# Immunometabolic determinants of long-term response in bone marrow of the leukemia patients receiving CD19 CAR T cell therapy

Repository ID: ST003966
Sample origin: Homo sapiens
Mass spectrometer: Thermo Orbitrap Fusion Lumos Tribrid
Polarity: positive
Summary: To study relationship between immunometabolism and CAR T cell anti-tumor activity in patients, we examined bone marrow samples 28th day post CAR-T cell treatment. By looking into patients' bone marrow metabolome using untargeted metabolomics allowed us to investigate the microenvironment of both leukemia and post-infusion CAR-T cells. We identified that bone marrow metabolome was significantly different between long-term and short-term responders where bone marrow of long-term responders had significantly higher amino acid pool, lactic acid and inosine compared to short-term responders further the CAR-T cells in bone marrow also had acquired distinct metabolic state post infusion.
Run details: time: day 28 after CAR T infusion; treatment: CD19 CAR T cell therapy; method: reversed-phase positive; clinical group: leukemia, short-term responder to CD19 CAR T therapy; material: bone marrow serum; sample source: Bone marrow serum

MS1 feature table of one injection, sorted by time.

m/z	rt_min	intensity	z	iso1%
120.0653	1.05	4.2e6	-	-
494.8421	1.05	2.0e6	-	-
496.8393	1.05	1.1e6	-	-
148.0602	1.06	4.6e6	-	-
318.9695	1.06	3.1e6	1	6
227.1249	1.06	2.8e6	-	-
376.9279	1.06	2.4e6	1	7
176.1027	1.06	2.2e6	-	-
192.0241	1.06	1.2e6	-	-
170.0421	1.06	1.0e6	-	-
214.0059	1.06	1.0e6	-	-
614.9495	1.06	9.3e5	-	-
616.9467	1.06	8.8e5	-	-
220.0666	1.06	8.4e5	-	-
163.1094	1.06	7.2e5	-	-
271.9645	1.06	7.1e5	-	-
325.1123	1.07	4.1e6	1	11
198.0847	1.07	2.5e6	-	-
441.0739	1.07	2.1e6	1	15
499.0324	1.07	2.0e6	1	13
145.0493	1.07	1.9e6	-	-
127.0387	1.07	1.6e6	-	-
198.0969	1.07	1.5e6	-	-
159.0762	1.07	1.4e6	-	-
316.1110	1.07	1.2e6	-	-
405.0501	1.07	1.0e6	-	-
558.9877	1.07	8.2e5	-	-
556.9909	1.07	7.4e5	-	-
205.0676	1.08	1.7e6	-	-
338.0502	1.08	1.7e6	-	-
396.0086	1.08	8.3e5	-	-
453.9670	1.08	7.3e5	-	-
427.0321	1.08	6.9e5	-	-
140.0680	1.10	2.7e6	-	-
121.0718	1.10	9.4e5	-	-
129.0657	1.11	4.1e6	1	6
203.1498	1.11	2.3e6	-	-
154.0585	1.11	1.2e6	-	-
249.1556	1.11	7.8e5	-	-
114.0662	1.14	3.9e6	-	-
320.0830	1.14	8.9e5	-	-
427.0952	1.14	8.5e5	-	-
276.1190	1.15	3.6e6	1	10
298.1012	1.15	1.6e6	1	14
160.0344	1.15	4.3e6	1	5
190.1187	1.16	1.4e6	-	-
527.1581	1.16	8.2e5	1	32
212.1005	1.16	7.7e5	-	-
141.0658	1.17	1.1e6	-	-
126.1364	1.17	7.4e5	-	-
131.0815	1.18	1.4e6	-	-
341.9939	1.18	1.2e6	-	-
339.9961	1.18	1.1e6	-	-
145.0495	1.18	1.1e6	-	-
110.0600	1.19	2.5e6	1	6
130.0862	1.19	2.2e6	1	5
365.1054	1.19	1.7e6	1	14
223.0637	1.19	1.5e6	-	-
268.2454	1.19	1.4e6	1	20
296.0469	1.19	1.4e6	-	-
246.0907	1.19	1.1e6	-	-
119.0160	1.21	1.7e6	-	-
175.1078	1.21	1.1e6	-	-
229.1185	1.22	2.5e6	-	-
132.0767	1.24	8.9e5	-	-
153.1273	1.24	8.5e5	-	-
484.1168	1.24	8.0e5	1	22
141.9585	1.25	9.3e5	-	-
136.0617	1.25	8.3e5	-	-
130.9817	1.26	9.3e5	-	-
130.0498	1.26	9.2e5	-	-
130.9817	1.29	2.1e6	-	-
144.9975	1.29	1.3e6	-	-
147.0764	1.29	1.0e6	-	-
358.9966	1.29	9.2e5	1	16
113.9636	1.29	8.7e5	-	-
168.0134	1.30	2.3e6	1	3
217.1047	1.30	1.8e6	1	9
154.9818	1.30	1.4e6	-	-
393.0021	1.30	1.1e6	1	16
337.0146	1.30	9.5e5	1	14
414.9842	1.30	9.2e5	1	16
172.9770	1.30	8.6e5	-	-
196.0084	1.30	8.5e5	-	-
130.0079	1.30	7.1e5	-	-
172.9924	1.31	1.1e6	-	-
125.9865	1.31	9.0e5	-	-
141.9586	1.32	2.0e6	1	5
371.0201	1.32	1.9e6	1	17
125.1302	1.32	1.1e6	-	-
158.0028	1.32	1.1e6	-	-
178.9927	1.32	8.4e5	-	-
128.9506	1.32	7.7e5	-	-
155.9937	1.32	7.1e5	-	-
153.9978	1.33	3.8e6	-	-
116.9661	1.33	1.9e6	-	-
113.9636	1.34	1.1e6	-	-
157.0971	1.35	1.1e6	-	-
460.3041	1.36	1.3e6	-	-
484.1257	1.36	9.7e5	1	17
217.1297	1.36	7.6e5	-	-
170.1003	1.36	3.7e6	1	5
119.0895	1.36	2.9e6	1	15
438.3222	1.36	2.3e6	1	26
482.2858	1.36	1.2e6	-	-
335.1750	1.36	1.1e6	-	-
414.3421	1.36	1.1e6	1	19
313.1930	1.36	1.0e6	-	-
317.2116	1.36	1.0e6	-	-
178.2878	1.36	9.9e5	-	-
420.3115	1.36	9.8e5	1	26
353.1854	1.36	7.5e5	-	-
139.9821	1.37	4.4e6	-	-
430.2720	1.38	9.4e5	-	-
140.0682	1.39	1.4e6	-	-
269.1245	1.39	8.5e5	-	-
137.9868	1.39	7.7e5	-	-
203.1390	1.40	2.1e6	-	-
138.9859	1.40	8.7e5	-	-
186.1125	1.41	2.1e6	-	-
125.9867	1.41	1.0e6	-	-
219.0977	1.42	2.1e6	1	8
189.0734	1.42	1.6e6	-	-
158.9767	1.42	9.6e5	-	-
181.0530	1.42	8.6e5	-	-
181.9928	1.42	7.5e5	-	-
267.0588	1.43	5.8e6	1	11
245.0769	1.43	4.0e6	1	10
209.0557	1.43	2.0e6	-	-
189.1234	1.43	1.7e6	-	-
130.9818	1.43	1.5e6	-	-
155.0451	1.43	8.9e5	-	-
140.9662	1.43	8.1e5	-	-
116.9662	1.44	4.2e6	-	-
148.0968	1.44	3.0e6	1	5
137.9868	1.44	1.4e6	-	-
158.9613	1.45	5.0e6	1	3
141.9586	1.45	3.0e6	-	-
158.0028	1.45	1.5e6	-	-
140.9820	1.45	1.1e6	-	-
145.0495	1.45	9.4e5	-	-
135.9453	1.45	7.3e5	-	-
167.9771	1.46	1.8e6	-	-
186.9563	1.46	1.4e6	-	-
138.9860	1.46	1.3e6	-	-
269.0745	1.47	1.3e6	-	-
267.9527	1.47	1.2e6	-	-
266.9840	1.48	4.1e6	-	-
144.1019	1.48	3.6e6	-	-
398.9912	1.48	3.1e6	-	-
194.6188	1.48	1.9e6	-	-
388.2303	1.48	1.7e6	-	-
389.9755	1.48	1.6e6	-	-
434.9680	1.48	1.1e6	-	-
252.9881	1.48	9.5e5	-	-
268.9799	1.48	8.7e5	-	-
114.0913	1.48	8.2e5	-	-
268.9604	1.48	7.9e5	-	-
191.0176	1.49	5.0e6	-	-
157.0971	1.49	5.0e6	-	-
170.0324	1.49	4.4e6	-	-
390.9833	1.49	3.3e6	-	-
359.0460	1.49	1.6e6	-	-
282.1198	1.49	1.5e6	-	-
375.0108	1.49	1.5e6	-	-
141.0407	1.49	1.4e6	-	-
288.1895	1.49	1.4e6	-	-
152.0090	1.49	1.3e6	1	17
126.0298	1.49	9.9e5	-	-
112.0393	1.49	9.2e5	-	-
188.1030	1.49	7.2e5	-	-
178.2898	1.49	7.1e5	-	-
393.0158	1.50	4.8e6	1	19
229.1548	1.50	4.4e6	1	12
185.0306	1.50	4.2e6	-	-
158.1175	1.50	3.9e6	-	-
677.2372	1.50	2.6e6	1	26
166.0725	1.50	2.5e6	-	-
301.0398	1.50	2.3e6	-	-
561.0440	1.50	1.8e6	-	-
116.0706	1.50	1.7e6	-	-
181.0721	1.50	1.4e6	-	-
142.0247	1.50	1.4e6	-	-
138.0427	1.50	1.3e6	-	-
413.0220	1.50	1.2e6	-	-
199.0826	1.50	1.0e6	-	-
402.0106	1.50	9.9e5	1	15
270.1788	1.50	9.8e5	-	-
357.9844	1.50	9.1e5	-	-
135.0276	1.50	8.3e5	-	-
414.9979	1.50	8.0e5	-	-
124.0757	1.50	7.3e5	-	-
148.0427	1.51	4.1e6	-	-
233.9823	1.51	3.8e6	1	6
313.0240	1.51	2.8e6	-	-
159.0277	1.51	2.7e6	-	-
314.0233	1.51	2.4e6	-	-
157.0471	1.51	1.7e6	-	-
158.1539	1.51	1.3e6	-	-
135.0028	1.51	1.1e6	-	-
